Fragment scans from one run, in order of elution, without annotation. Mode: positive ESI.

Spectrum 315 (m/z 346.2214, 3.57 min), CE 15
(346.2235 100)|(139.1104 69)|(185.1175 48)|(202.0181 47)|
(149.0952 35)|(121.1019 32)|(177.0784 27)|(129.0681 18)|
(123.1207 18)|(285.1164 17)|(197.1063 16)|(163.0085 15)|
(242.1453 14)|(270.1032 14)|(163.0141 14)|(173.0537 13)|
(121.0634 13)|(102.9511 13)|(147.0139 13)|(147.0467 13)|
(204.0941 13)|(150.0959 13)|(197.0988 13)|(144.1056 12)|
(268.8717 12)|(113.9078 12)|(131.0884 12)|(173.1315 12)

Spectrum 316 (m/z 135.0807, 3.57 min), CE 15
(119.3406 100)

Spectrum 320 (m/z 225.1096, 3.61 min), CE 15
(149.9077 100)|(225.1080 70)|(137.9666 60)|(170.9180 53)|
(116.9059 53)|(143.9559 49)|(134.8932 46)|(183.1174 39)|
(101.9668 37)|(179.1150 35)|(154.9799 33)|(214.8980 33)|
(206.8436 30)|(185.1340 28)|(124.8972 26)|(132.9043 26)|
(158.9342 26)

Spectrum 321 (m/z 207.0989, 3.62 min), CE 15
(131.0664 100)|(138.9612 74)|(149.9065 57)|(120.9517 46)|
(167.9140 42)|(192.0910 42)|(156.9714 38)|(168.0911 37)|
(179.0899 32)|(202.8890 32)|(107.0477 28)|(151.0400 28)|
(165.9239 23)|(146.1025 22)|(153.9684 22)

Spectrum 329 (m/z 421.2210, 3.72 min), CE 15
(421.2195 100)|(179.1068 29)|(258.0421 26)|(273.1099 25)|
(301.0027 22)|(317.7609 22)|(235.9915 17)|(408.1636 17)|
(200.1043 16)|(243.0311 16)|(254.0861 16)|(199.1181 16)|
(224.0173 16)|(249.1466 16)|(175.0052 15)|(416.8533 15)|
(171.0852 15)|(259.9802 15)|(188.0461 14)|(247.1273 13)|
(280.0631 13)|(319.2105 13)|(137.0579 13)|(161.0611 13)|
(285.0775 13)|(203.1040 13)|(199.0435 12)|(237.0245 12)

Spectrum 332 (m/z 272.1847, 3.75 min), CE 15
(156.0452 100)|(184.0087 98)|(156.8911 92)|(159.0152 89)|
(182.0948 83)|(129.0698 81)|(180.0802 79)|(221.1741 79)|
(182.9348 77)|(226.0606 74)|(119.0749 70)|(144.9780 64)|
(121.0297 62)|(158.9878 62)|(173.9269 62)|(133.9097 55)|
(176.8857 55)|(115.0555 51)|(176.9857 51)|(152.9882 49)|
(210.0531 49)|(220.1702 49)|(116.8587 47)|(147.0786 47)|
(181.0920 47)|(269.9982 45)|(156.0799 43)|(117.0566 40)

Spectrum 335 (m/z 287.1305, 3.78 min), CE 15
(214.8686 100)|(212.8691 57)|(249.0080 56)|(165.0543 54)|
(213.8319 47)|(205.0175 46)|(188.9465 43)|(133.1004 41)|
(147.8911 32)|(224.0599 32)|(136.9682 31)|(192.8735 31)|
(185.0447 30)|(216.1359 29)|(122.0658 28)|(172.8866 27)|
(107.0108 23)|(141.0704 23)|(177.0609 23)|(235.8239 23)|
(248.0543 23)|(213.0337 23)|(159.0138 20)|(231.0109 20)|
(272.1679 20)|(125.0475 19)|(172.1098 19)|(117.0726 18)

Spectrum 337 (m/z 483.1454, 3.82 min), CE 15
(307.1135 100)|(308.1174 19)|(483.1490 3)|(309.1677 3)

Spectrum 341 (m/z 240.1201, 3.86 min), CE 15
(147.0158 100)|(135.0478 92)|(152.1708 88)|(121.0666 86)|
(121.1297 64)|(133.9121 56)|(177.0729 44)|(107.0511 38)|
(226.9444 38)|(106.9778 36)|(165.0604 36)|(202.0432 36)|
(201.0546 34)|(131.9506 31)|(209.8031 30)

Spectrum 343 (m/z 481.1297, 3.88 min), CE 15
(305.0999 100)|(307.1156 9)|(306.1053 9)|(306.0974 6)|
(122.9515 5)|(307.1049 4)|(234.0052 3)|(270.9306 3)|
(307.0975 2)|(172.2120 2)|(193.0569 2)|(288.0896 2)

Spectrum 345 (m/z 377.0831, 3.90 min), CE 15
(277.0755 100)|(175.1113 54)|(257.9637 47)|(235.8946 34)|
(171.0114 33)|(249.0571 33)|(293.0793 33)|(142.0626 30)|
(213.9581 30)|(247.0765 30)|(148.0388 30)|(121.0996 30)|
(241.9719 29)|(167.0429 28)|(103.0527 26)|(206.8431 26)|
(257.9447 26)|(157.0997 25)|(187.2181 25)|(189.1008 25)|
(204.1523 25)|(299.0262 25)|(307.6987 25)|(185.9915 24)|
(235.1349 24)|(138.9830 22)|(186.0410 22)|(213.9387 22)

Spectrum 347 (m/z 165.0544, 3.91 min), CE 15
(109.9678 100)|(141.6865 55)|(103.0566 40)

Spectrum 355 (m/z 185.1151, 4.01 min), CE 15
(128.0609 100)|(107.9874 88)|(132.0592 65)|(117.0714 62)|
(131.0931 62)|(178.1563 61)|(119.9736 55)|(134.0072 55)|
(147.9934 49)

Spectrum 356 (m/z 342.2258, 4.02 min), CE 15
(183.0520 100)|(103.0559 67)|(234.0425 51)|(252.8273 49)|
(323.1580 48)|(183.1103 46)|(241.0141 46)|(139.9607 45)|
(145.1001 42)|(184.1332 42)|(192.8644 42)|(119.0876 38)|
(290.8388 38)|(107.0849 36)|(112.9887 36)|(303.0804 36)|
(261.0840 35)|(324.0809 35)|(109.1164 33)|(128.9057 33)|
(325.0964 33)|(179.0349 30)|(180.8029 30)|(199.1797 30)|
(328.0391 30)|(170.0598 29)|(213.9726 29)|(223.2748 29)

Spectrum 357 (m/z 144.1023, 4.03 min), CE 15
(144.1017 100)|(100.0758 25)

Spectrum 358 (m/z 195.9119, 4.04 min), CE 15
(113.9618 100)|(117.0336 48)|(108.0535 47)|(123.0434 47)|
(120.9529 39)|(156.8887 32)|(145.0964 27)|(113.9659 26)|
(142.9636 25)|(141.0693 24)

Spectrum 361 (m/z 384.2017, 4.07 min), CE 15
(384.2074 100)|(169.0561 35)|(304.0591 26)|(384.1976 22)|
(339.9370 20)|(156.0401 19)|(191.1451 18)|(211.1832 17)|
(209.0215 16)|(216.1194 15)|(274.2148 15)|(262.8708 14)|
(267.0793 14)|(334.3112 14)|(271.8772 13)|(378.1070 13)|
(207.8799 13)|(232.8698 13)|(249.8233 13)|(266.1443 13)|
(331.1468 13)|(183.1178 12)|(331.3447 12)|(182.9014 12)|
(189.7719 12)|(203.2410 12)|(207.0996 12)|(321.8304 12)

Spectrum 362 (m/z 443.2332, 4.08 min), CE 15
(443.2331 100)|(112.8791 48)|(252.9242 36)|(316.8579 32)|
(396.1046 32)|(199.9444 30)|(421.3208 28)|(372.9986 25)|
(202.0031 23)|(221.9972 23)|(402.3080 23)|(227.0984 22)|
(107.0854 21)|(223.1243 21)|(250.0409 20)|(389.8064 20)|
(270.0773 19)|(360.8033 19)|(147.0433 18)|(425.1396 18)|
(207.1044 18)|(194.8027 17)|(231.0982 17)|(389.7813 16)|
(420.8097 16)|(133.9019 15)|(189.0890 15)|(212.0681 15)

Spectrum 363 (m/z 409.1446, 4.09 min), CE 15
(190.0557 100)|(233.1179 77)|(166.9445 70)|(222.0201 68)|
(280.0763 68)|(286.9946 66)|(217.8680 60)|(207.1731 60)|
(189.1426 58)|(254.8660 54)|(364.7429 54)|(164.9312 52)|
(326.7973 52)|(173.8792 50)|(293.0044 50)|(370.0975 50)|
(234.1162 48)|(133.0654 46)|(104.0600 44)|(273.9955 44)|
(233.1104 43)|(337.0113 42)|(303.7828 40)|(265.0438 40)|
(174.1862 38)|(235.0966 38)|(266.7901 38)|(231.0309 36)

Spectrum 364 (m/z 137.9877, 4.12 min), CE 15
(117.0525 100)

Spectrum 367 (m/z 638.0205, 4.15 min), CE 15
(267.2909 100)|(596.9835 91)|(204.0882 89)|(210.0173 87)|
(543.3281 84)|(127.0862 81)|(308.9187 77)|(567.2213 77)|
(190.8286 74)|(430.8395 74)|(524.7051 74)|(578.4090 70)|
(214.0791 68)|(214.0835 65)|(295.1443 63)|(346.1465 63)|
(108.1430 62)|(389.0969 62)|(227.9714 61)|(403.3334 61)|
(309.1181 58)|(575.3378 56)|(199.0736 55)|(382.0712 55)|
(537.8262 54)|(593.7419 54)|(593.8181 54)|(340.0966 52)

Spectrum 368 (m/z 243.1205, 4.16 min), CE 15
(143.0477 100)|(199.1110 52)|(129.0694 45)|(121.0662 42)|
(183.9216 42)|(185.8828 42)|(123.1379 41)|(172.9766 41)|
(170.0570 36)|(182.9547 35)|(102.0528 33)|(128.0608 30)|
(112.9911 29)|(124.0058 29)|(181.0618 28)|(117.0703 26)|
(214.7870 23)|(134.9119 23)|(141.0681 23)|(116.9192 22)|
(146.9355 22)|(185.0448 22)|(197.0292 22)|(129.8850 22)|
(187.9803 20)

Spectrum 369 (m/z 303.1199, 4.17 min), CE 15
(175.0777 100)|(200.0909 81)|(134.8942 72)|(257.9003 66)|
(170.0940 65)|(199.0904 63)|(120.0825 62)|(124.0763 62)|
(162.0534 60)|(209.8707 60)|(200.9605 59)|(227.8874 57)|
(230.0967 57)|(213.0968 51)|(219.9382 51)|(156.0800 50)|
(206.1062 49)|(180.9442 47)|(139.0428 45)|(225.0163 44)|
(215.8622 43)|(114.9851 41)|(167.0712 41)|(221.8780 41)|
(129.0719 40)|(211.8709 40)|(231.1852 40)|(118.9435 38)

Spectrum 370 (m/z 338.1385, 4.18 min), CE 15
(338.1385 100)|(140.9137 44)|(231.0525 32)|(233.8765 25)|
(193.0921 25)|(122.9887 24)|(304.3200 23)|(169.8620 22)|
(279.0946 21)|(299.1878 21)|(120.9549 20)|(267.0648 20)|
(114.9060 20)|(153.0342 20)|(124.9758 19)|(318.3903 19)|
(186.0177 17)|(219.0434 17)|(103.0565 16)|(244.9216 16)|
(292.9245 16)|(119.8584 15)|(183.1163 15)|(291.1094 15)|
(209.1297 14)|(132.9048 13)|(156.0408 13)|(207.0777 13)

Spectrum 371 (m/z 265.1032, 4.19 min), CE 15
(153.0212 100)|(209.0462 56)|(227.0582 49)|(165.0194 32)|
(156.8909 26)|(132.9063 25)|(151.9254 20)|(198.9270 20)|
(191.0388 20)|(119.8713 19)|(111.9829 18)|(205.0115 15)|
(131.0189 15)|(166.9809 15)|(188.1430 15)|(167.9960 14)|
(180.0903 14)|(211.1241 14)|(170.9124 14)|(134.9117 14)|
(173.0273 14)|(110.9739 14)|(153.0719 13)|(135.0152 12)|
(152.9856 12)|(198.9334 12)|(154.0281 11)|(159.0147 11)

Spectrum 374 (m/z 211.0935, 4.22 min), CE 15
(149.9059 100)|(167.0741 80)|(161.9092 47)|(151.9198 42)|
(156.0916 42)|(131.9286 38)|(152.0624 38)|(124.0077 37)|
(118.0659 33)|(171.0981 33)|(176.1071 31)

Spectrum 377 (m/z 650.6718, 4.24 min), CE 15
(650.6712 100)|(614.3204 80)|(626.6616 75)|(595.5922 67)|
(405.0510 64)|(526.2354 60)|(644.6777 59)|(646.6846 53)|
(538.2177 47)|(616.3229 47)|(292.1525 44)|(596.8029 41)|
(557.2909 40)|(642.3030 39)|(634.5649 38)|(450.1677 35)|
(644.9979 34)|(231.1077 33)|(632.9905 33)|(642.6704 33)|
(402.1766 32)|(635.9890 32)|(431.4829 30)|(251.0615 26)|
(283.1474 26)|(521.3661 26)|(531.6829 26)|(276.1641 25)

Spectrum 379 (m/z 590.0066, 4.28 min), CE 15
(159.1135 100)|(485.6960 57)|(276.1232 49)|(116.0714 43)|
(543.3165 42)|(405.8569 39)|(264.2229 38)|(371.2107 38)|
(533.8195 38)|(272.7525 37)|(342.8401 35)|(566.2933 35)|
(293.7459 32)|(578.6786 32)|(441.1427 31)|(451.6569 31)|
(234.0820 30)|(310.7941 30)|(547.5260 30)|(140.8608 29)|
(297.3366 29)|(411.3401 29)|(237.1887 28)|(384.1546 28)|
(333.0017 27)|(433.1732 27)|(107.1381 26)|(299.0756 25)

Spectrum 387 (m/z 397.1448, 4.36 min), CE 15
(221.1167 100)|(259.0225 51)|(163.0253 50)|(376.0173 46)|
(267.9179 43)|(214.0144 42)|(222.1170 41)|(249.8359 40)|
(131.0484 40)|(170.0307 35)|(117.0607 31)|(167.0740 31)|
(291.8724 31)|(224.0992 28)|(152.0219 27)|(169.0602 27)|
(209.0880 25)|(229.0303 25)|(278.9561 25)|(282.8128 25)|
(274.1455 24)|(390.2519 24)|(117.0690 24)|(149.0615 23)|
(276.0414 23)|(161.1299 22)|(249.8232 22)|(232.8291 21)

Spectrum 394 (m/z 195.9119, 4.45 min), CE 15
(124.0069 100)|(121.9905 31)|(167.0732 26)|(128.0609 25)|
(138.9639 23)|(188.0311 20)|(140.0364 19)|(193.0055 18)|
(128.0000 17)|(167.0692 15)|(164.0452 14)|(141.0733 14)|
(151.0294 14)|(165.0295 14)|(184.0650 14)|(137.0272 13)|
(180.0632 13)|(194.0895 13)|(117.1034 11)|(113.0426 11)|
(113.9619 9)|(154.0650 9)|(166.0614 9)|(167.0350 9)

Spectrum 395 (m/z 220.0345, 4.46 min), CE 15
(193.0739 100)|(178.9794 84)|(143.0739 64)|(179.0728 52)|
(132.9013 50)|(132.0863 48)|(139.0531 46)|(107.0872 45)|
(136.9290 45)|(166.0643 43)|(124.0077 38)|(151.0056 38)|
(151.0413 36)|(134.0613 30)|(192.2373 30)|(128.0609 29)|
(144.0781 25)

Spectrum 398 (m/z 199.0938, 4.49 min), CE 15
(199.0975 100)|(115.0527 68)|(116.9784 55)|(176.0067 55)|
(128.0659 52)|(128.0461 44)|(107.0862 43)|(152.0614 43)|
(159.0814 40)|(117.9338 35)|(126.0801 32)|(133.1534 31)|
(155.0672 31)|(161.0629 31)|(188.0477 28)|(118.9165 27)|
(142.0848 27)|(130.9584 20)

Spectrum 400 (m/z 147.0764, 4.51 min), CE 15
(112.9537 100)|(131.0710 92)|(120.0484 82)|(114.9728 75)|
(105.0697 67)

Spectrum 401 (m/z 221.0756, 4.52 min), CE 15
(221.0755 100)|(175.0762 3)|(128.0596 2)|(146.9998 2)|
(196.1207 2)|(177.0932 2)|(193.0799 2)|(122.9124 1)|
(136.9923 1)|(167.0374 1)|(141.9357 1)|(140.9122 1)|
(189.1311 1)

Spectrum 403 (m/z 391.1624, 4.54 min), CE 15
(113.0278 100)|(171.0690 58)|(111.0122 53)|(215.0581 34)|
(115.0069 33)|(131.0378 26)|(129.0220 24)|(391.1610 20)|
(189.0802 20)|(272.0917 8)|(112.9916 5)|(114.0312 5)|
(112.0155 4)|(157.0535 4)|(108.9968 4)|(172.0717 4)|
(213.0804 4)|(133.0169 3)|(333.1562 3)|(245.1417 3)|
(127.0073 2)|(171.0336 2)|(216.0605 2)

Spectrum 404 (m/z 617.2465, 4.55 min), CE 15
(221.0757 100)|(617.2467 22)|(222.0789 9)|(419.1615 8)

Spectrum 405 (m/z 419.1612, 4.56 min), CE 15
(221.0756 100)|(222.0791 10)

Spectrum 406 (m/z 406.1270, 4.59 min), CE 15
(187.0410 100)|(221.0765 76)|(231.0298 74)|(233.1433 40)|
(158.0024 38)|(189.0469 38)|(130.9779 36)|(113.0291 34)|
(172.0171 34)|(219.8848 33)|(342.7476 29)|(351.0652 29)|
(197.0805 28)|(233.1111 27)|(245.1876 27)|(232.0402 27)|
(153.0017 26)|(179.9080 25)|(110.9901 24)|(151.9906 24)|
(349.1294 24)|(132.9934 23)|(140.0730 23)|(228.9712 23)|
(246.0517 23)|(262.0529 23)|(269.9606 23)|(305.3067 23)

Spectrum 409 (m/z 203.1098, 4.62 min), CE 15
(133.9476 100)|(119.1450 60)|(125.0977 54)|(108.0229 51)|
(118.0506 46)|(126.9599 44)|(179.1959 44)|(150.1108 39)|
(174.7828 39)|(180.9413 39)|(128.0635 36)|(160.9929 34)|
(107.0877 34)|(113.9639 31)|(116.9726 31)|(156.0637 26)|
(104.0704 25)|(121.0131 25)|(178.7940 25)|(161.8262 23)

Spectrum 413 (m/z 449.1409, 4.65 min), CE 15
(203.0709 100)|(275.1619 75)|(274.1421 50)|(233.9150 45)|
(275.1269 43)|(137.0605 43)|(276.1270 39)|(240.8772 38)|
(271.7969 38)|(150.9677 37)|(248.8295 31)|(275.0856 29)|
(365.1665 27)|(190.9812 25)|(360.0996 25)|(362.7090 25)|
(143.0857 24)|(348.1786 24)|(328.1342 23)|(277.1444 22)|
(354.0173 21)|(191.0618 20)|(236.1694 20)|(241.9482 19)|
(273.2609 19)|(319.0137 18)|(166.0883 17)|(292.8385 17)

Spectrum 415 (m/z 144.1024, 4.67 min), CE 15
(115.0536 100)|(127.0544 92)|(138.1090 82)|(144.1031 79)|
(128.9006 65)

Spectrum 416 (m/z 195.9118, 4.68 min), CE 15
(127.0535 100)|(129.0696 76)|(113.9664 45)|(120.9548 39)|
(138.9507 39)|(117.9619 37)

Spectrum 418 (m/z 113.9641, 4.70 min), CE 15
(112.6421 100)

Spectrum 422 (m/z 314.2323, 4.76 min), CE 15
(254.1536 100)|(199.1201 85)|(145.1071 75)|(177.1274 75)|
(301.7589 75)|(248.0663 67)|(254.8748 64)|(199.8660 62)|
(229.0402 62)|(187.1497 60)|(209.8748 59)|(111.9570 58)|
(165.1232 58)|(175.1080 58)|(252.9315 56)|(288.7018 56)|
(168.0766 53)|(301.1317 53)|(210.8733 47)|(230.8898 47)|
(146.0595 45)|(213.8723 45)|(197.2458 44)|(255.1118 42)|
(273.1024 42)|(211.9917 40)|(144.0820 38)|(213.1646 38)

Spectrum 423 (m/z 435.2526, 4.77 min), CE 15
(435.2516 100)|(391.2249 70)|(422.5197 66)|(355.1091 63)|
(280.8330 56)|(394.1714 47)|(314.9476 46)|(130.0870 45)|
(176.9843 38)|(210.9971 38)|(386.2693 38)|(240.8724 37)|
(428.4017 37)|(254.8962 35)|(353.0927 35)|(355.4054 35)|
(402.0932 35)|(327.7137 33)|(163.1147 33)|(387.3095 32)|
(217.0819 30)|(262.0629 30)|(273.0919 30)|(409.2106 30)|
(207.7779 28)|(217.0294 28)|(255.1572 28)|(325.2913 28)

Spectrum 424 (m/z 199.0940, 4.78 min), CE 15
(117.9324 100)|(154.0676 88)|(133.0769 80)|(120.9578 67)|
(184.1718 52)|(170.0986 48)|(105.0730 40)|(138.0380 38)|
(129.0707 35)|(179.0135 35)

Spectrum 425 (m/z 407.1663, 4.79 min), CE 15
(363.3856 100)|(231.1335 91)|(239.0821 78)|(253.9838 75)|
(151.0753 71)|(201.8905 67)|(280.1570 65)|(220.0652 58)|
(147.1178 56)|(219.0439 56)|(233.1434 56)|(300.3102 56)|
(236.9805 55)|(199.0196 54)|(203.1164 53)|(187.1102 49)|
(319.8298 47)|(144.0909 45)|(340.2362 45)|(124.9686 44)|
(160.0172 44)|(322.0462 44)|(180.9917 42)|(187.9905 42)|
(259.8640 42)|(341.1034 42)|(198.0865 42)|(154.0713 40)

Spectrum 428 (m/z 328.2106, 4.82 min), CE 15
(209.8677 100)|(209.8763 59)|(226.9025 47)|(307.3348 47)|
(328.2086 43)|(247.9776 42)|(227.8843 42)|(287.1733 38)|
(137.0636 34)|(210.8766 25)|(223.2720 25)|(186.9117 23)|
(149.0962 23)|(178.8689 23)|(108.0534 22)|(211.8741 21)|
(193.1742 21)|(229.8714 21)|(125.0985 20)|(169.0869 20)|
(169.0993 20)|(185.1348 20)|(202.9996 20)|(209.8517 20)|
(211.0479 20)|(250.8401 19)|(324.7741 19)|(176.9055 18)

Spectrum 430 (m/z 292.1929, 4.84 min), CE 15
(251.0970 100)|(146.0601 98)|(222.1254 83)|(152.0326 72)|
(172.8664 69)|(231.8884 65)|(205.0507 63)|(119.0853 61)|
(172.0300 59)|(204.8921 54)|(212.8233 54)|(135.1159 52)|
(158.1098 48)|(162.1392 48)|(250.0204 48)|(282.0966 41)|
(151.0749 39)|(175.0723 39)|(231.1310 39)|(176.8959 35)|
(255.8771 33)|(107.1434 31)|(151.0025 31)|(123.0822 31)|
(115.9662 30)|(262.8673 30)|(151.9206 28)|(169.0556 28)

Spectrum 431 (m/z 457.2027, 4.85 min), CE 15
(281.1710 100)|(292.8422 36)|(282.1751 30)|(319.0761 18)|
(224.0652 18)|(402.2694 16)|(350.1963 16)|(309.8371 14)|
(344.7858 13)|(317.1544 13)|(278.2475 12)|(113.9707 12)|
(250.9542 12)|(266.8830 12)|(307.8667 12)|(250.8397 11)|
(113.9405 11)|(281.7810 11)|(328.8037 10)|(138.9809 9)|
(187.0666 9)|(309.0419 9)|(314.6932 9)|(394.2384 9)|
(231.8139 8)|(263.0923 8)|(344.0576 8)|(110.0590 7)

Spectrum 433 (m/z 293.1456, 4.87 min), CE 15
(177.1666 100)|(285.1747 91)|(124.8669 73)|(169.0564 65)|
(231.0240 58)|(257.1793 58)|(200.0352 55)|(264.0544 55)|
(266.8901 55)|(150.9047 50)|(207.7786 50)|(228.2784 50)|
(288.2082 50)|(258.8904 46)|(125.8962 44)|(147.1572 44)|
(168.8045 42)|(220.9325 42)|(155.0196 41)|(103.0288 41)|
(197.9603 38)|(143.1884 36)|(183.0695 36)|(226.1554 36)|
(288.0746 36)|(123.0555 35)|(163.0170 35)|(171.9967 35)

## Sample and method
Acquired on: Waters SYNAPT G2-S
